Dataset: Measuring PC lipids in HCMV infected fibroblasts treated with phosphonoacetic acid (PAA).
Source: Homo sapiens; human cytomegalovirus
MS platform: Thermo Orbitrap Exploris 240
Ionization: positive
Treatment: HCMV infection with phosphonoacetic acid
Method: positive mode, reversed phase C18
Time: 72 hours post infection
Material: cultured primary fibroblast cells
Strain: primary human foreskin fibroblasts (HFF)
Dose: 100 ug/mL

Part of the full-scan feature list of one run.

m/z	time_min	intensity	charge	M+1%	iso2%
668.6544	9.00	2.2e5	1	53	-
720.6503	9.00	1.9e5	-	-	-
747.7335	9.00	1.5e5	1	49	-
646.5761	9.00	1.0e5	-	-	-
779.5566	9.00	9.6e4	-	-	-
842.5900	9.00	9.3e4	-	-	-
453.4780	9.00	8.2e4	-	-	-
814.5581	9.00	8.2e4	-	-	-
645.5426	9.01	7.3e5	1	48	-
696.6501	9.01	5.5e5	1	50	-
829.7155	9.01	4.6e5	1	48	-
656.6359	9.01	4.2e5	-	-	-
775.7650	9.01	3.9e5	1	49	-
710.6653	9.01	3.9e5	1	59	-
761.7498	9.01	3.2e5	1	41	-
696.6263	9.01	3.0e5	1	50	-
339.2891	9.01	2.1e5	-	-	-
661.5162	9.01	2.1e5	-	-	-
733.7183	9.01	1.3e5	-	-	-
1036.8228	9.01	1.2e5	-	-	-
718.6818	9.01	1.1e5	-	-	-
792.5669	9.01	1.0e5	-	-	-
882.6937	9.01	1.0e5	-	-	-
422.3267	9.01	8.2e4	-	-	-
1075.7136	9.01	8.2e4	-	-	-
213.2042	9.01	6.7e4	-	-	-
574.4465	9.01	6.5e4	-	-	-
632.6342	9.03	6.5e5	1	47	-
605.5499	9.03	3.0e5	1	46	-
733.7544	9.03	2.3e5	1	60	-
808.6188	9.03	1.5e5	1	52	-
691.6027	9.03	1.4e5	-	-	-
482.4047	9.03	1.0e5	-	-	-
695.5586	9.03	8.2e4	-	-	-
694.6779	9.03	6.5e4	-	-	-
830.6004	9.03	6.4e4	-	-	-
709.7178	9.05	2.9e5	1	47	-
719.7390	9.05	2.1e5	-	-	-
690.6031	9.05	1.7e5	-	-	-
772.2739	9.05	1.6e5	-	-	-
851.6989	9.05	7.8e4	-	-	-
708.4937	9.05	6.6e4	-	-	-
618.6183	9.06	7.8e5	1	49	-
737.7494	9.06	6.0e5	1	45	-
786.6367	9.06	4.2e5	1	50	29
658.6105	9.06	3.6e5	1	40	-
723.7338	9.06	3.3e5	1	45	-
941.8488	9.06	2.1e5	1	47	-
899.8027	9.06	1.6e5	1	59	-
752.7680	9.06	1.6e5	-	-	-
531.4622	9.06	6.1e4	-	-	-
671.5584	9.08	2.0e5	-	-	-
607.5658	9.08	1.3e5	-	-	-
695.7015	9.08	1.2e5	-	-	-
549.2406	9.08	9.9e4	-	-	-
686.4390	9.08	6.9e4	-	-	-
520.4358	9.08	6.1e4	-	-	-
708.6285	9.09	1.1e5	1	66	-
546.4518	9.09	8.1e4	-	-	-
311.2344	9.09	7.3e4	-	-	-
828.6829	9.11	4.0e5	-	-	-
852.6834	9.11	3.9e5	1	51	-
644.6337	9.11	3.3e5	1	48	-
763.7652	9.11	2.6e5	1	60	-
750.6978	9.11	1.3e5	-	-	-
834.6354	9.11	1.3e5	-	-	-
876.6857	9.11	9.8e4	-	-	-
394.3467	9.11	9.8e4	-	-	-
736.6804	9.11	8.8e4	-	-	-
804.6044	9.11	8.2e4	-	-	-
945.7145	9.11	7.9e4	-	-	-
812.6522	9.13	3.2e5	1	56	-
666.6031	9.13	3.2e5	1	49	27
722.6655	9.13	1.4e5	1	43	-
708.6501	9.13	1.3e5	1	73	-
352.8975	9.13	9.1e4	-	-	-
672.5617	9.13	7.8e4	-	-	-
1028.6520	9.14	1.1e5	-	-	-
722.7497	9.14	9.4e4	-	-	-
838.5582	9.14	7.2e4	-	-	-
515.8912	9.14	6.3e4	-	-	-
838.6318	9.14	6.1e4	-	-	-
593.5500	9.16	5.5e5	1	45	-
712.6810	9.16	4.8e5	1	37	-
670.6344	9.16	4.3e5	1	41	-
628.5873	9.16	4.0e5	1	39	-
633.5427	9.16	3.3e5	1	38	-
829.6870	9.16	1.8e5	-	-	-
846.6816	9.16	1.5e5	-	-	-
649.5177	9.16	1.3e5	-	-	-
621.6289	9.16	8.7e4	-	-	-
702.8633	9.16	7.9e4	-	-	-
488.8725	9.16	7.7e4	-	-	-
656.6185	9.16	7.4e4	-	-	-
700.2526	9.16	7.3e4	-	-	-
851.6700	9.16	6.4e4	-	-	-
649.5919	9.17	1.8e5	-	-	-
244.2270	9.17	7.3e4	-	-	-
300.0722	9.17	6.9e4	-	-	-
684.6274	9.19	3.3e5	1	43	-
834.5233	9.19	1.2e5	-	-	-
944.7102	9.19	1.2e5	-	-	-
496.4201	9.19	7.0e4	-	-	-
206.1902	9.19	6.9e4	-	-	-
467.3830	9.19	6.5e4	-	-	-
906.2588	9.21	7.0e5	1	70	58
878.6988	9.21	2.6e5	1	61	-
1030.8042	9.21	1.8e5	1	50	-
762.2191	9.21	8.1e4	-	-	-
902.6905	9.21	6.2e4	-	-	-
852.6454	9.22	4.5e5	1	49	-
874.6239	9.22	2.0e5	-	-	-
823.6770	9.22	1.6e5	-	-	-
355.0698	9.22	8.2e4	-	-	-
665.5688	9.22	7.8e4	-	-	-
614.4833	9.22	6.4e4	-	-	-
518.3838	9.24	7.2e4	-	-	-
878.6613	9.25	1.9e5	1	56	-
856.6788	9.27	6.8e5	1	58	-
920.7101	9.27	5.4e5	1	66	-
239.2248	9.27	8.6e4	-	-	-
591.4360	9.27	7.7e4	-	-	-
205.0859	9.27	7.2e4	-	-	-
661.6164	9.27	7.0e4	-	-	-
1062.9034	9.29	6.8e5	1	80	42
688.6003	9.29	6.5e5	1	49	-
765.7440	9.29	3.1e5	-	-	-
808.6021	9.29	3.0e5	-	-	-
822.6731	9.29	2.9e5	-	-	-
1056.8199	9.29	1.8e5	1	53	-
865.7133	9.29	1.1e5	-	-	-
446.8877	9.29	1.1e5	-	-	-
640.6621	9.29	8.0e4	-	-	-
850.6098	9.29	7.7e4	-	-	-
306.2903	9.29	6.7e4	-	-	-
843.7314	9.30	6.9e5	1	59	19
896.7098	9.30	6.2e5	1	68	-
237.1960	9.30	6.2e4	-	-	-
946.7248	9.32	1.8e5	-	-	-
738.5494	9.32	1.1e5	-	-	-
313.1434	9.32	7.5e4	-	-	-
768.5513	9.32	6.4e4	-	-	-
763.7651	9.33	5.2e5	-	-	-
735.7343	9.33	4.6e5	1	32	-
285.2981	9.33	3.9e5	-	-	-
749.7500	9.33	3.1e5	-	-	-
720.6982	9.33	1.8e5	-	-	-
625.2376	9.33	6.5e4	-	-	-
670.5970	9.35	2.0e5	-	-	-
202.1802	9.37	2.5e5	-	-	-
884.7100	9.37	2.0e5	1	79	-
453.3665	9.37	1.2e5	-	-	-
201.2042	9.37	1.1e5	-	-	-
274.2739	9.37	1.1e5	-	-	-
880.6769	9.37	8.5e4	-	-	-
1268.1769	9.38	5.4e5	-	-	-
740.6765	9.38	4.9e5	1	48	-
715.5459	9.38	2.9e5	-	-	-
947.7291	9.38	1.7e5	-	-	-
670.6374	9.38	1.5e5	-	-	-
754.6904	9.38	1.5e5	-	-	-
687.2012	9.38	1.3e5	-	-	-
858.6917	9.38	1.2e5	-	-	-
248.0254	9.38	1.0e5	-	-	-
1032.8800	9.40	4.6e5	1	92	-
1055.4835	9.40	3.8e5	1	41	-
799.5071	9.40	3.1e5	-	-	-
705.5168	9.40	2.9e5	-	-	-
656.6186	9.40	2.8e5	-	-	-
919.5077	9.40	2.6e5	-	-	-
724.6815	9.40	2.0e5	-	-	-
977.4657	9.40	1.5e5	-	-	-
226.1995	9.40	1.3e5	-	-	-
668.6181	9.40	1.1e5	-	-	-
744.5904	9.40	9.7e4	-	-	-
868.5111	9.41	1.8e5	-	-	-
592.4574	9.41	1.8e5	-	-	-
458.4204	9.41	1.6e5	-	-	-
854.6983	9.41	1.4e5	1	75	-
735.7696	9.43	2.7e5	1	58	-
721.7541	9.43	2.1e5	-	-	-
804.6839	9.43	1.4e5	-	-	-
872.6494	9.43	1.0e5	-	-	-
467.3824	9.43	9.3e4	-	-	-
634.6494	9.45	7.0e5	1	39	-
652.6584	9.45	5.1e5	-	-	-
762.5281	9.45	7.3e4	-	-	-
814.5581	9.45	7.1e4	-	-	-
562.4467	9.45	6.1e4	-	-	-
830.6991	9.48	3.5e5	1	55	-
660.6651	9.48	1.8e5	-	-	-
367.3360	9.48	1.3e5	-	-	-
834.5232	9.48	1.0e5	-	-	-
813.5447	9.48	8.6e4	-	-	-
805.6869	9.48	7.8e4	-	-	-
678.6759	9.49	1.2e5	-	-	-
689.5841	9.49	9.9e4	-	-	-
761.7860	9.49	8.9e4	-	-	-
719.4369	9.49	7.5e4	-	-	-
980.2776	9.51	6.5e5	1	91	85
